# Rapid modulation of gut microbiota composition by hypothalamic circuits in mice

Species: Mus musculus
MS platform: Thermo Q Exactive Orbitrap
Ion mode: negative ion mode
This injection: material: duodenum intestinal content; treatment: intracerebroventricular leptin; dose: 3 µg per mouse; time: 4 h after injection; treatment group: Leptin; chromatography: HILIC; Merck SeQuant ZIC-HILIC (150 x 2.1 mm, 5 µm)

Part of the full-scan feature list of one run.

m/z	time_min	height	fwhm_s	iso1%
158.058	8.58	3.8e4	35	-
159.079	8.58	3.4e4	16	-
383.230	8.64	5.9e5	16	19
318.149	8.64	5.3e5	19	13
227.141	8.64	5.2e5	16	-
68.996	8.64	5.2e5	16	-
119.036	8.64	4.7e5	16	-
327.094	8.64	4.1e5	13	-
468.283	8.64	3.8e5	16	-
415.256	8.64	3.7e5	16	-
237.026	8.64	2.7e5	13	-
190.929	8.64	2.7e5	16	-
90.981	8.64	2.6e5	35	-
557.331	8.64	2.6e5	13	-
500.309	8.64	2.4e5	13	-
182.983	8.64	1.9e5	16	-
454.267	8.64	1.8e5	13	-
182.981	8.64	1.4e5	45	-
403.202	8.64	1.3e5	16	-
229.006	8.64	1.1e5	74	-
90.997	8.64	1.1e5	19	-
228.983	8.64	9.3e4	22	-
415.203	8.64	7.5e4	10	-
183.005	8.64	6.5e4	39	-
137.037	8.64	6.0e4	38	-
541.336	8.64	5.1e4	22	-
136.053	8.64	4.9e4	22	-
375.276	8.64	4.4e4	39	-
185.057	8.64	4.2e4	35	-
297.111	8.64	4.1e4	36	-
502.268	8.64	4.0e4	29	-
590.210	8.69	5.6e5	13	-
71.014	8.69	4.2e5	19	-
442.267	8.69	3.5e5	13	-
391.199	8.69	3.3e5	13	23
372.214	8.69	3.1e5	13	-
443.251	8.69	2.7e5	16	-
486.293	8.69	1.9e5	16	-
400.165	8.69	1.8e5	13	-
513.303	8.69	1.6e5	26	-
